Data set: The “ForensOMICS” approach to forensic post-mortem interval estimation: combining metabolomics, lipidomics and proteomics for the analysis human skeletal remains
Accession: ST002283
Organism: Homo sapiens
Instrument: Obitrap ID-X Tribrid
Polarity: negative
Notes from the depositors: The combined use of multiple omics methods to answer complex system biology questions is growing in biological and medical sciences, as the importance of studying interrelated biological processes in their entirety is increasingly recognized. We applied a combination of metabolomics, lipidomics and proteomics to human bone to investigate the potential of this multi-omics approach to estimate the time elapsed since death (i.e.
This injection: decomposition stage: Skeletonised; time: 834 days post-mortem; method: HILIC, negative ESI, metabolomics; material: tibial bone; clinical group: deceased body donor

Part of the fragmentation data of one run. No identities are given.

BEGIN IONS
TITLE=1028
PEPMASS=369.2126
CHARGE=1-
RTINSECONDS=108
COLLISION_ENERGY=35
129.1024 280
157.0971 410
206.9375 294
217.8254 304
311.1671 872
323.1711 999
323.2076 779
331.0565 320
369.2132 640
END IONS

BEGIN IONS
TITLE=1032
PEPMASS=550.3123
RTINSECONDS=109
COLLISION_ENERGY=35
80.0618 134
96.9595 179
265.1467 999
277.1836 335
278.1866 163
279.1620 644
293.1776 360
309.1724 382
311.1674 505
491.2517 141
END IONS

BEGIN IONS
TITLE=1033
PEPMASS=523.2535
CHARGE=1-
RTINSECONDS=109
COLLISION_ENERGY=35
265.1466 197
279.1606 85
282.9940 97
311.1695 328
392.9753 206
417.2123 337
447.2351 98
477.2457 89
477.2811 88
523.2548 999
END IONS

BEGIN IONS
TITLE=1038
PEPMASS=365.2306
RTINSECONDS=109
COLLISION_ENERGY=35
183.0111 87
297.1515 999
297.2425 36
301.0218 35
319.1756 30
END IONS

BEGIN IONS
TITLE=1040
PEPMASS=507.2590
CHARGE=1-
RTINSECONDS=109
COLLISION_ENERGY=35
265.1467 171
279.1623 100
284.9728 139
297.1522 130
311.1667 150
325.1820 83
401.2185 327
461.2533 235
471.1204 148
507.2595 999
END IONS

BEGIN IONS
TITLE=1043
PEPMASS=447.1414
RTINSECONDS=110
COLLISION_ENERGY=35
146.9604 36
174.9551 172
183.0114 27
225.0063 90
242.9420 67
297.1913 24
311.1671 999
341.1811 74
379.1547 116
401.2184 39
END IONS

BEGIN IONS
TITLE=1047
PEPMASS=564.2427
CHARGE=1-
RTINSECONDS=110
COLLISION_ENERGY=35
96.9594 111
153.0548 119
249.1118 921
265.1464 695
277.1826 201
279.1619 192
283.1392 130
293.1767 126
311.1667 135
518.2382 999
END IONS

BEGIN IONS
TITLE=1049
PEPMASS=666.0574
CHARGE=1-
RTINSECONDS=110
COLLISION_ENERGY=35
184.0396 20
249.0542 15
311.1670 19
325.1825 15
358.9992 17
515.0444 18
620.0654 32
636.0594 24
652.0533 14
666.0576 999
END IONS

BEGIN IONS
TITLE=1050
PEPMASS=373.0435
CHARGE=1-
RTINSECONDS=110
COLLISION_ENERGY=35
151.0868 98
225.0065 253
297.1554 193
309.1918 113
327.1661 297
327.2022 999
327.2386 591
357.0123 518
358.9913 107
373.0435 166
END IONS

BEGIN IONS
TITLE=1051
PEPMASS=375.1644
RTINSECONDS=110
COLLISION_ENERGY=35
102.9562 861
112.9851 359
199.1693 718
242.1859 347
282.9936 911
299.2071 915
307.1568 999
329.0453 663
329.2181 379
357.0119 679
END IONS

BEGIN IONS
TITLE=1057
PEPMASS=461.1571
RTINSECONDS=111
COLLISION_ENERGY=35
202.9771 26
325.1603 30
325.1827 999
331.2021 23
355.1964 61
385.7168 25
393.1699 142
397.2431 83
415.2365 48
445.2092 28
END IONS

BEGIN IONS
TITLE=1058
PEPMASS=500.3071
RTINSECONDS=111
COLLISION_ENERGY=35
158.9752 73
169.0977 65
243.9337 74
256.2017 81
369.2857 176
410.2751 145
422.2458 181
454.2681 127
454.3020 999
454.3372 78
END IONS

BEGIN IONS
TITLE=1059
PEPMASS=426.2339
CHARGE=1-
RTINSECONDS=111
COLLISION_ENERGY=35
109.0134 343
112.9849 428
151.0874 362
186.1232 385
359.7420 457
380.1923 514
380.2292 999
398.2380 626
END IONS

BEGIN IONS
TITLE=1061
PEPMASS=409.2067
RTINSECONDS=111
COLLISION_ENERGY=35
96.9596 203
111.9250 133
143.0816 339
168.8089 161
259.1443 192
270.2699 132
311.1675 289
325.1833 999
335.6965 131
365.2062 132
END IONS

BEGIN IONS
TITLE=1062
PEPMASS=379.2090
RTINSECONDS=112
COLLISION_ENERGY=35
146.9603 52
174.9552 135
183.0111 77
311.1671 999
END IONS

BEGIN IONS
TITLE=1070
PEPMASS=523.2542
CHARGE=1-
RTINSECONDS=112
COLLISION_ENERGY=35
112.9851 228
282.9939 196
311.1694 411
325.1828 327
344.1014 123
392.9745 168
417.2126 382
453.4057 133
455.1393 160
523.2542 999
END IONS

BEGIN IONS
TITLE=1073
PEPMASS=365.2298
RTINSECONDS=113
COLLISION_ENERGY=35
85.0699 55
108.9454 53
109.8697 57
124.1568 61
175.1834 66
297.1517 999
297.2421 332
319.1750 63
END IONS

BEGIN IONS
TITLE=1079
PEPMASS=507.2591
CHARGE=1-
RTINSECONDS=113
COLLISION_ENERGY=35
132.9336 90
158.9744 95
171.8841 96
222.0745 84
242.1424 83
252.0368 89
284.9738 101
325.1837 94
401.2178 366
507.2596 999
END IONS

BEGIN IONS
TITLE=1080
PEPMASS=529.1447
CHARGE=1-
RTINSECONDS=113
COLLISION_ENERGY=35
96.9595 55
100.9330 98
112.9849 29
115.1094 24
115.9200 22
120.8505 21
158.9747 60
325.1826 999
393.1700 234
423.2610 38
END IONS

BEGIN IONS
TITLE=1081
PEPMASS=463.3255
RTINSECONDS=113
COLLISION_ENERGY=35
158.9743 222
174.9553 422
208.9619 236
246.1731 212
305.0177 210
311.1679 633
327.1794 252
357.2631 999
375.2725 474
417.3202 681
END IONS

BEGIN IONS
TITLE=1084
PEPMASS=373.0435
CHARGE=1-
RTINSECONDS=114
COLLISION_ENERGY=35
137.1487 131
208.9760 171
225.0065 520
279.0105 173
305.2141 142
327.2028 448
327.2398 559
357.0125 999
358.9906 254
373.0437 180
END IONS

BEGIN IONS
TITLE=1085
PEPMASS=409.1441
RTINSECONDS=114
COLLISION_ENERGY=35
69.9920 78
92.0596 80
132.9067 87
143.0819 99
183.0110 91
241.1290 83
325.1830 999
371.1498 112
END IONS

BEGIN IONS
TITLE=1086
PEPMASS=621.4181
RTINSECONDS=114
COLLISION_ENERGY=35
112.9850 824
199.0231 306
277.1840 309
291.1983 489
325.1823 999
326.1860 308
434.9843 344
516.4534 306
585.1539 459
621.4191 419
END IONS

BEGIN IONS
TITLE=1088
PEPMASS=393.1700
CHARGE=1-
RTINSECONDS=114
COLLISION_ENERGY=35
144.9469 24
184.0148 50
199.0529 32
313.0902 34
325.1830 46
326.1861 999
END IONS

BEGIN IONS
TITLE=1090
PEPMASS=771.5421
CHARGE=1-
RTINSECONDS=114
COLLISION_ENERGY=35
155.1741 33
216.0922 33
225.9588 30
250.2414 33
257.2325 33
325.1825 999
327.0974 37
362.4044 34
455.0317 40
652.0070 45
END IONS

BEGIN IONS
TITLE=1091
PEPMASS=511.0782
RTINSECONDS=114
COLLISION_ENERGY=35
223.0273 130
225.0065 999
299.0256 103
315.0612 137
325.1825 182
326.1859 229
333.0718 344
357.0126 290
373.0436 204
465.1683 234
END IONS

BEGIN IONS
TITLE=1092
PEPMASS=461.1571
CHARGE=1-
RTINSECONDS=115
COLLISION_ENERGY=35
183.0109 24
325.1600 26
325.1827 999
393.1703 124
415.2341 61
END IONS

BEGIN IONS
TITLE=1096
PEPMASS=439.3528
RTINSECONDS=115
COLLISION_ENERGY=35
326.0905 831
376.0164 999
END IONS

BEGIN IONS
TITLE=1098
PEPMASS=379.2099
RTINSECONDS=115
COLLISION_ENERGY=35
146.9604 238
150.1272 44
174.9552 485
183.0111 63
206.8024 49
242.9424 98
275.8137 47
311.1672 999
333.2015 77
335.2209 71
END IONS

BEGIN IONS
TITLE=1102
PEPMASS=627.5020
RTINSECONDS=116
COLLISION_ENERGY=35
100.9332 313
154.1913 188
175.8991 190
210.9778 199
257.8837 178
295.2264 999
325.1827 667
333.3833 181
339.1979 346
354.2217 174
END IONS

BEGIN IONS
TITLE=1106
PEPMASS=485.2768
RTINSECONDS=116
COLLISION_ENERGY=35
70.0749 51
77.9081 53
91.9444 48
96.9597 85
105.9002 48
112.9851 71
439.2867 52
439.3292 59
470.1697 51
485.2773 999
END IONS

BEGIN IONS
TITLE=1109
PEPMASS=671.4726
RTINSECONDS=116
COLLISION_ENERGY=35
141.9473 44
168.8304 37
207.7900 40
256.8297 39
261.7091 47
278.9344 40
325.1831 230
339.1986 999
581.3859 190
END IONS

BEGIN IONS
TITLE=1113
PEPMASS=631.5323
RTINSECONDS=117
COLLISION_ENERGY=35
116.1228 44
171.9034 45
291.1986 67
297.2429 54
299.2579 999
311.9785 43
325.1828 65
603.4134 40
END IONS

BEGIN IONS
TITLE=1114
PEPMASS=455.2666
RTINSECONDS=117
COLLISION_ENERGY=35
78.9766 98
111.0814 93
112.9853 121
152.0126 117
154.9552 102
325.1833 329
391.2328 819
409.2429 688
455.2680 999
END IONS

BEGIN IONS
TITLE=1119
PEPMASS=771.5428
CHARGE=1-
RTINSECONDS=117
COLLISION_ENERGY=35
199.1155 59
232.1983 70
240.8363 58
305.2138 100
325.1827 999
339.1977 135
384.2622 70
496.1534 65
697.4974 73
726.3265 68
END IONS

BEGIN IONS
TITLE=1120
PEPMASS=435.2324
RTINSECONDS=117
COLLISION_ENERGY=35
89.0424 87
112.9851 322
149.0086 262
165.0401 158
223.0274 291
297.0455 207
299.2579 999
367.2451 712
371.0642 266
389.0757 100
END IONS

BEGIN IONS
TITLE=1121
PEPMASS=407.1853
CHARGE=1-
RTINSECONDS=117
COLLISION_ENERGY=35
183.0111 53
271.2267 22
339.1983 999
353.1380 26
371.1484 107
END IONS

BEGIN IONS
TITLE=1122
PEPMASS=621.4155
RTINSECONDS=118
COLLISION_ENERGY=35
96.9597 161
255.9545 162
299.2580 999
325.1820 379
346.8004 155
450.0922 140
495.1346 130
520.7738 149
583.1506 146
621.4168 344
END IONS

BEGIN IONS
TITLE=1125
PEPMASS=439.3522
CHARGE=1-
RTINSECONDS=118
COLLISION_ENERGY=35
87.0399 919
90.0293 922
94.9869 994
96.9590 908
248.0832 999
383.2263 941
END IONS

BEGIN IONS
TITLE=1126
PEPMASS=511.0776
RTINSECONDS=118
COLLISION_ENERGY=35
223.0271 145
225.0064 999
315.0616 133
325.1823 135
326.1868 133
333.0716 534
357.0119 221
373.0446 202
407.1856 136
465.1683 410
END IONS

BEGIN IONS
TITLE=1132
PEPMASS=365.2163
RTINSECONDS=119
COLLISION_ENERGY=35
68.0522 121
120.0335 101
120.1295 112
170.0096 101
214.7652 106
297.2418 999
313.0851 129
319.2267 179
347.2571 114
END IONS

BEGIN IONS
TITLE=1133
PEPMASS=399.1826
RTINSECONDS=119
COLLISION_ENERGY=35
68.0985 93
88.9235 98
116.9279 213
326.9687 110
339.1986 236
376.8148 140
381.1731 175
399.1826 999
END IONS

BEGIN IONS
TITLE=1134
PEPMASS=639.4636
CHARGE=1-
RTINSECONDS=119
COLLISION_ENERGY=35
112.9850 75
183.0110 44
248.9598 22
299.2577 46
305.2148 24
339.1984 999
340.2024 47
367.2452 52
END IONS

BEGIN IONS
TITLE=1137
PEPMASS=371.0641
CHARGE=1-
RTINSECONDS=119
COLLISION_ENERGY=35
78.9097 84
79.9568 121
83.0122 78
208.9757 78
225.0062 134
257.0803 85
305.2139 999
346.1511 88
357.0121 389
357.9520 82
END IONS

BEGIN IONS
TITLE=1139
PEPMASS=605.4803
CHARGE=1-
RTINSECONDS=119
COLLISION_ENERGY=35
79.9569 39
100.9330 42
305.2142 999
413.7025 21
END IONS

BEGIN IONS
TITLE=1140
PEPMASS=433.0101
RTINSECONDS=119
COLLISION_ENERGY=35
78.9360 339
114.8641 435
123.9360 431
234.8232 402
297.2415 999
299.0277 403
365.2292 769
END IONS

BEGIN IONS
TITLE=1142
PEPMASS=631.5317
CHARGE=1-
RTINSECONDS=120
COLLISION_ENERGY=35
299.2578 999
END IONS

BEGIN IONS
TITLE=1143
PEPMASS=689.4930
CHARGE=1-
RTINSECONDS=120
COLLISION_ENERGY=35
164.0191 25
299.2574 999
305.2145 24
319.2240 33
321.2387 46
367.2446 571
419.8003 21
562.8860 22
609.4116 45
621.5059 278
END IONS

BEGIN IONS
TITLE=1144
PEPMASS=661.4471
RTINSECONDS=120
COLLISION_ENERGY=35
86.0672 20
194.2063 25
299.2576 37
339.1983 999
615.3353 58
615.3923 37
619.4077 27
661.4488 95
END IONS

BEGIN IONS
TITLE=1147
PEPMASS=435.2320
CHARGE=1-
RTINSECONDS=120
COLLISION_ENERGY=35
112.9849 367
223.0264 20
299.2373 21
299.2577 999
319.2237 53
321.2395 62
339.1984 23
367.2449 789
END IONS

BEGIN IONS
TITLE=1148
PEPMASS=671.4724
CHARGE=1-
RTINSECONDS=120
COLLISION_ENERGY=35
183.0114 50
299.2578 42
339.1982 999
523.6286 21
635.4374 24
END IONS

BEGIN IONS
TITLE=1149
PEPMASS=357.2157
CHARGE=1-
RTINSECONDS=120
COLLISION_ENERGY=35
214.0367 99
223.9842 99
225.1841 102
231.9971 102
299.2579 552
340.1054 140
357.2163 999
END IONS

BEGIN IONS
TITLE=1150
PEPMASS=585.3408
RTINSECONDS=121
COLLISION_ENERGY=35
223.0271 484
225.0065 595
239.0586 183
282.9937 114
285.2427 121
299.0250 715
299.2577 177
357.0122 111
373.0434 167
585.3414 999
END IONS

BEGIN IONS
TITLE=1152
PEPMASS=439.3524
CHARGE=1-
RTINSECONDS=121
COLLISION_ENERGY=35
67.0269 979
69.9714 917
77.9982 816
97.9173 925
136.9770 834
163.8080 999
END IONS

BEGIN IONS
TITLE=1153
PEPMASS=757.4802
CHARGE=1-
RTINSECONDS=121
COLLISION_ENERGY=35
189.1016 128
299.2577 999
300.2613 577
367.2449 565
368.2484 466
401.8971 147
457.1514 153
491.0079 148
622.5067 186
712.4743 241
END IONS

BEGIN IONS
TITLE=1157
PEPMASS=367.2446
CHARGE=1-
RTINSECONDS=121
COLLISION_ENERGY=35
299.2578 999
319.2240 30
321.2398 35
367.2450 273
END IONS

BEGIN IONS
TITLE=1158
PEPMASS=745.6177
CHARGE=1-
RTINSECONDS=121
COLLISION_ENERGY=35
299.2574 999
339.1978 25
END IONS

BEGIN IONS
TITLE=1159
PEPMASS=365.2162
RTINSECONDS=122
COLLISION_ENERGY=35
171.7887 45
177.1553 43
244.3043 46
259.0813 999
277.0923 246
297.2422 489
319.1384 584
319.2247 75
END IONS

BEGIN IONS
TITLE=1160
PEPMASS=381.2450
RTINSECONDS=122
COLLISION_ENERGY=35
79.9568 75
88.8991 68
96.9595 999
110.1492 82
182.0319 69
201.9782 86
228.1456 79
253.0900 147
267.1047 112
END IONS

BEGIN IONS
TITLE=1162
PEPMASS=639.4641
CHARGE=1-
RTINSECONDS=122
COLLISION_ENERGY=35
112.9850 29
183.0111 44
299.2576 54
339.1984 999
367.2445 29
END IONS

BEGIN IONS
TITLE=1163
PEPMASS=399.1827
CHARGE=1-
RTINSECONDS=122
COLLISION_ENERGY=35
71.0642 42
84.9382 70
100.9330 113
116.9279 372
282.0552 44
337.1819 42
339.1988 67
381.1721 219
395.1510 45
399.1826 999
END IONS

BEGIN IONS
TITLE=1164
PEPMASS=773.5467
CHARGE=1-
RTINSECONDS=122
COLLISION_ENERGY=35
299.2571 31
473.2802 999
END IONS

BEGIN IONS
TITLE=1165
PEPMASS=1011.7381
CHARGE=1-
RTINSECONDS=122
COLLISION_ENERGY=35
155.1251 75
159.0624 88
212.9946 93
227.9043 87
299.2576 999
367.2454 365
405.8865 90
440.8030 94
621.5056 719
1004.9388 110
END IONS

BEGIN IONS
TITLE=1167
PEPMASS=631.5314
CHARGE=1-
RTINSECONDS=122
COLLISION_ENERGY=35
299.2578 999
END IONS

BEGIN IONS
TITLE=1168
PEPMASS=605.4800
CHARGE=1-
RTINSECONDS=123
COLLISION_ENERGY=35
79.9568 57
100.9330 22
112.9851 26
305.2142 999
END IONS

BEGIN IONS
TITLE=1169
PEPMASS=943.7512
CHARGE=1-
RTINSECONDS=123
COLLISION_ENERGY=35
299.2577 999
319.2257 72
321.2394 101
396.2249 47
402.4006 45
450.2242 46
473.2809 66
492.9695 49
621.5052 861
636.2520 49
END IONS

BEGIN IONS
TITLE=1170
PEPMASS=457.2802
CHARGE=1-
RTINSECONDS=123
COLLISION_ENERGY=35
85.0229 35
98.1012 38
112.1149 39
214.1553 54
228.1705 48
271.2276 48
272.2297 38
440.3968 38
457.2807 999
END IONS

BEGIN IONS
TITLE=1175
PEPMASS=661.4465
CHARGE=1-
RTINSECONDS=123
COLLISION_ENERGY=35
128.0362 42
135.0840 41
136.0109 42
272.8283 45
291.7415 46
299.2573 65
339.1984 999
375.2185 45
615.3991 57
661.4474 193
END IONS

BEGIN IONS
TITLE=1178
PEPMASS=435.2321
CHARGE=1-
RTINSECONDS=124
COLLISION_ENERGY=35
112.9850 361
299.2372 23
299.2578 999
319.2240 57
321.2388 33
367.2450 791
END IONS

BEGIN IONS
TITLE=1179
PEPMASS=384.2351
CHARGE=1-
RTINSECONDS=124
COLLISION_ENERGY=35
84.0085 495
123.9815 124
124.0191 117
164.0579 121
250.0401 122
290.2213 125
299.2579 169
300.2609 999
340.2632 133
384.2349 474
END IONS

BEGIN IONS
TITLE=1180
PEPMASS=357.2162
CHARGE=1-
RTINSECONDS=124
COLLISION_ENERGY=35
110.1272 49
162.1946 59
194.0235 55
222.2682 56
279.8953 49
299.2578 457
303.6674 54
311.2219 56
357.2163 999
END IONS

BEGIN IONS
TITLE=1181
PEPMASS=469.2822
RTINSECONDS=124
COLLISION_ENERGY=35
96.9594 62
125.0963 76
168.1881 20
187.0967 50
298.1225 22
299.2568 46
333.0715 86
387.7945 21
423.1205 52
469.2820 999
END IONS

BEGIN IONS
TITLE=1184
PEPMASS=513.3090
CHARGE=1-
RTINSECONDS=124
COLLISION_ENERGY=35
73.9008 36
96.9597 52
113.0605 73
114.0638 38
122.0931 43
242.9510 36
299.2573 61
299.2941 39
437.3044 92
513.3097 999
END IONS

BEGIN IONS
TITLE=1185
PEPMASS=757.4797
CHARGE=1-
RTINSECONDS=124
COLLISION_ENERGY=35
299.2573 997
300.2607 847
367.2447 673
368.2480 578
457.2799 737
458.2833 999
489.0625 137
622.5093 492
690.4922 144
712.4742 339
END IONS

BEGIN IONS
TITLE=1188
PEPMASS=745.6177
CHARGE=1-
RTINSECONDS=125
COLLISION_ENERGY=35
299.2574 999
473.2813 21
END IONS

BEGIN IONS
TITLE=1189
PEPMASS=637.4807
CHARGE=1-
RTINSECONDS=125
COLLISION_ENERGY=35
143.0487 29
227.9064 28
299.2578 999
305.2141 227
360.9122 29
416.2443 28
550.5067 36
562.8455 31
627.5402 31
637.4785 147
END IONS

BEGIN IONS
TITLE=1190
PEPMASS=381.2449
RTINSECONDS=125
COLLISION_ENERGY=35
80.9166 39
94.9459 41
96.9595 201
140.9802 53
253.0891 88
267.1052 52
307.1548 43
343.2652 81
381.2461 999
END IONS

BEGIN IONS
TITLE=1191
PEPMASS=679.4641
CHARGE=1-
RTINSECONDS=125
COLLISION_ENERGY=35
211.9626 56
247.7904 46
264.0732 43
271.8801 42
299.2576 319
357.2161 999
445.0210 50
529.9534 51
END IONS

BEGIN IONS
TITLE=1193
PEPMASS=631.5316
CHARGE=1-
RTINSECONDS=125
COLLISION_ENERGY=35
299.2577 999
END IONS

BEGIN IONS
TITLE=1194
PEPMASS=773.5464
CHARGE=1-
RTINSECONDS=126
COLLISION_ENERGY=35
299.2570 21
473.2802 999
END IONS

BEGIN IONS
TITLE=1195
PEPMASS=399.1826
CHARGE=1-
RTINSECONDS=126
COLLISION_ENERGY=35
84.9380 34
99.9251 99
100.9329 132
115.9199 85
116.9277 496
282.0558 45
363.1605 43
381.1718 340
395.1505 90
399.1823 999
END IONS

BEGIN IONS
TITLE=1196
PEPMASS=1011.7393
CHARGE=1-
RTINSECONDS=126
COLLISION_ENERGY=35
165.1124 41
282.1234 49
299.2576 999
319.2253 74
321.2393 63
322.1888 51
367.2447 371
621.5048 539
689.4925 64
699.8983 66
END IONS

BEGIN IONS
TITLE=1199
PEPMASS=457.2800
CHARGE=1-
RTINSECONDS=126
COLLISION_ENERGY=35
117.0037 23
133.8679 25
150.9203 21
179.1180 40
214.1546 63
228.1699 33
259.1439 31
315.7836 26
416.4584 24
457.2798 999
END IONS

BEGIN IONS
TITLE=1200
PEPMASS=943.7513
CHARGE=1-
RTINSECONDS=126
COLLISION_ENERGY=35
158.0282 21
253.8403 23
299.2574 955
315.2380 23
319.2240 107
321.2393 66
474.9551 21
621.5042 999
760.9003 24
943.7458 43
END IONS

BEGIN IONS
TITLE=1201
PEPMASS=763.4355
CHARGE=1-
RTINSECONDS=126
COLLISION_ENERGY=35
299.2575 461
319.2249 169
359.3204 74
441.1886 518
461.1554 230
463.1712 244
627.5173 316
702.3998 74
717.5667 198
763.4352 999
END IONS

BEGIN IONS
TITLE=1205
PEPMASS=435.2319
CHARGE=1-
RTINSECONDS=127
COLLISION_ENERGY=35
112.9851 350
299.2577 999
319.2237 33
321.2394 28
367.2448 845
END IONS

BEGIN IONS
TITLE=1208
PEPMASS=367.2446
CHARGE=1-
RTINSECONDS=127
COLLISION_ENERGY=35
299.2577 999
319.2239 31
321.2397 26
367.2450 304
END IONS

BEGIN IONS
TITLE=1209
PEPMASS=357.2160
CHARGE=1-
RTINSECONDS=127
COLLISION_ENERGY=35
61.9814 59
69.0211 41
90.8806 43
97.1164 50
169.0237 45
202.9315 48
210.8452 46
213.9597 56
299.2575 469
357.2164 999
END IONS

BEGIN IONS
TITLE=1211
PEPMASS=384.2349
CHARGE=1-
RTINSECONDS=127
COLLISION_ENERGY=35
84.0085 500
136.9005 126
170.8833 137
277.0797 133
299.2583 133
300.2614 999
340.2620 271
345.9895 131
351.4348 141
384.2355 599
END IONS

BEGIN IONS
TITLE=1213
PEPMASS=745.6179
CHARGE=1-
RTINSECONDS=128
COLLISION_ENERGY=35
299.2574 999
END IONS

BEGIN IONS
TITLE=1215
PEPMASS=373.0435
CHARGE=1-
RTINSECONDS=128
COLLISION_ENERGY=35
67.0543 239
125.8967 278
132.9135 253
225.0065 617
259.8931 264
294.8581 282
305.2135 299
329.2784 308
357.0125 999
366.2458 244
END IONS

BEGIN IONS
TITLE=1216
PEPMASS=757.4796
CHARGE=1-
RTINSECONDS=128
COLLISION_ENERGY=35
299.2577 999
300.2609 993
319.2231 152
367.2448 591
368.2480 477
403.8875 159
457.2811 404
458.1581 195
458.2830 415
622.5099 476
END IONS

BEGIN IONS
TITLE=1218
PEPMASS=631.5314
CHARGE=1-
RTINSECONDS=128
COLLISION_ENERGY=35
299.2577 999
END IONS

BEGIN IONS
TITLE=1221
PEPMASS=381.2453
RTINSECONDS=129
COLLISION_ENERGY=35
92.0137 84
92.0859 99
92.1033 94
129.1677 88
138.9468 94
184.1394 87
204.0007 88
219.2379 107
381.2452 999
END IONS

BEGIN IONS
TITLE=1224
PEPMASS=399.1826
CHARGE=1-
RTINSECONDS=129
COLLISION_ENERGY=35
92.9131 57
99.9251 98
100.9331 144
115.9202 98
116.9279 504
268.2349 59
310.3838 59
377.9398 60
381.1726 290
399.1825 999
END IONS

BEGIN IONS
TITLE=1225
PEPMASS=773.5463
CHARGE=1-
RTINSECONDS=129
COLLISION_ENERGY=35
158.9745 41
299.2574 102
364.6896 27
367.2449 34
398.2847 25
473.2800 999
490.9318 26
594.9564 26
727.4868 37
763.8671 31
END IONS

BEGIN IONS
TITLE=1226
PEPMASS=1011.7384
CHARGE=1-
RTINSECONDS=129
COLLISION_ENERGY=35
299.2577 999
303.1683 144
367.2444 299
529.7396 139
557.5470 157
621.5054 515
755.1066 130
864.0934 146
961.3535 149
993.6061 145
END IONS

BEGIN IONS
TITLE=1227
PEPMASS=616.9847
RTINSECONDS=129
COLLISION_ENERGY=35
76.9454 77
84.9901 316
245.2549 85
299.2585 117
375.2364 164
462.2864 124
480.2955 999
481.2968 302
570.3452 307
571.3463 205
END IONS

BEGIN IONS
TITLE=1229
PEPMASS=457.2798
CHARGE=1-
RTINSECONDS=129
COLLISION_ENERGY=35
76.8385 59
84.5514 64
89.1622 67
124.5176 59
162.7318 74
173.3994 217
173.4086 999
210.2723 60
265.2531 66
457.2804 552
END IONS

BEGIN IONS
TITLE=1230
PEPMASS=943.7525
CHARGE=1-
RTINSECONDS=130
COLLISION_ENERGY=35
267.2394 108
299.2575 998
344.3679 118
409.2263 127
413.4956 117
416.9758 128
456.3790 122
579.5912 126
593.2909 112
621.5051 999
END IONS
